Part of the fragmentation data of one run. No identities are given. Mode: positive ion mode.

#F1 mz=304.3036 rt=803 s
<MZ>148.127 212.240 213.252 223.005 256.126 302.791 304.305</MZ>
<i>0.07 0.37 0.08 0.04 0.06 0.04 1.00</i>

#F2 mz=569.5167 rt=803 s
<MZ>191.100 200.186 215.202 239.034 239.241 257.249 263.224 265.047 280.297 285.239 295.109 311.335 313.277 314.277 315.284 347.143 362.160 415.681 451.309 490.502 511.461 517.852 521.340 523.263 535.435 551.500 552.509 566.400</MZ>
<i>0.07 0.06 0.08 0.04 0.06 0.14 0.05 0.07 0.06 0.04 0.04 0.04 1.00 0.34 0.10 0.04 0.05 0.07 0.04 0.07 0.04 0.07 0.04 0.05 0.05 0.27 0.19 0.04</i>

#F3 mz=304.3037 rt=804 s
<MZ>212.146 212.243 221.115 284.142 301.129 302.735 304.299</MZ>
<i>0.03 0.47 0.04 0.05 0.03 0.03 1.00</i>

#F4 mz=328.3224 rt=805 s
<MZ>230.898 266.876 267.940 268.096 268.304 268.733 269.306 270.303 289.138 325.155 325.277 326.175 326.359 328.327</MZ>
<i>0.02 0.03 0.02 0.02 1.00 0.03 0.28 0.03 0.04 0.05 0.05 0.09 0.06 0.13</i>

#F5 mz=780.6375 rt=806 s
<MZ>194.997 236.154 313.273 484.401 488.396 498.373 499.376 502.410 503.419 511.302 512.316 514.370 515.365 528.396 528.540 591.492 592.503 613.485 654.660 699.134 762.465 764.646 765.648 776.613 777.490 778.489 778.642 780.636</MZ>
<i>0.06 0.36 0.06 0.17 0.09 0.11 0.06 0.34 0.16 0.10 0.07 0.11 0.09 0.11 0.06 0.09 0.09 0.56 0.06 0.06 0.11 0.68 0.38 0.11 0.16 0.15 0.06 1.00</i>

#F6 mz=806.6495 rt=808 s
<MZ>151.129 217.048 233.229 236.153 239.018 251.245 275.145 313.277 321.278 341.207 353.287 438.722 455.258 512.383 513.389 514.399 528.396 575.505 576.530 591.504 592.502 627.418 708.723 790.493 790.655 791.669 804.648 806.649</MZ>
<i>0.14 0.14 0.23 0.48 0.19 0.20 0.15 0.18 0.14 0.18 0.15 0.15 0.15 0.25 0.20 0.22 0.26 0.72 0.16 0.94 0.33 0.14 0.16 0.15 0.81 0.45 0.15 1.00</i>

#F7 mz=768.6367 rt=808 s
<MZ>236.152 252.247 259.206 279.135 279.233 280.247 337.313 351.277 480.381 488.399 489.399 498.397 514.796 528.390 591.503 592.498 593.502 626.684 649.370 750.628 751.632 752.635 755.458 762.518 764.490 765.503 766.630 768.644</MZ>
<i>0.19 0.13 0.12 0.12 0.35 0.20 0.20 0.13 0.14 0.30 0.27 0.29 0.11 0.28 0.35 0.65 0.39 0.15 0.11 0.64 0.82 0.34 0.11 0.13 0.13 0.16 1.00 0.18</i>

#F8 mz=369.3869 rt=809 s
<MZ>142.168 213.169 225.190 229.139 236.256 240.172 270.156 276.214 284.297 307.221 310.302 311.189 322.696 323.992 324.329 325.151 325.336 326.336 327.062 328.170 328.655 328.817 341.242 345.021 351.289 352.185 367.273 369.387</MZ>
<i>0.02 0.04 0.05 0.05 0.06 0.02 0.03 0.02 0.04 0.06 0.02 0.03 0.03 0.03 1.00 0.02 0.30 0.03 0.02 0.03 0.02 0.03 0.04 0.02 0.03 0.03 0.03 0.35</i>

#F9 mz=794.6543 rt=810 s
<MZ>162.112 164.106 236.152 237.155 313.272 409.328 452.406 473.319 480.368 481.373 496.391 497.397 498.380 499.380 514.404 515.407 516.412 552.506 693.375 694.392 776.644 777.640 778.645 779.653 791.315 792.638 793.071 794.647</MZ>
<i>0.03 0.02 0.57 0.09 0.10 0.02 0.02 0.02 0.03 0.03 0.09 0.03 0.17 0.11 0.61 0.26 0.08 0.03 0.02 0.02 0.89 0.54 0.16 0.03 0.03 1.00 0.02 0.27</i>

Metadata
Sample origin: Cyanobacteria
Acquired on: microTOF LC
Preparation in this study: Crude extracts and 75% and 100% MeOH fractions after C8 chromatography; analysed by LC-MS on a microTOF LC instrument.
Material: culture extract
Setting: freshwater
Method: microTOF LC
Title: Freshwater Cyanobacteria Crudes and Fractions University of Hawaii at Manoa
Tags: Freshwater Cyanobacteria
MassIVE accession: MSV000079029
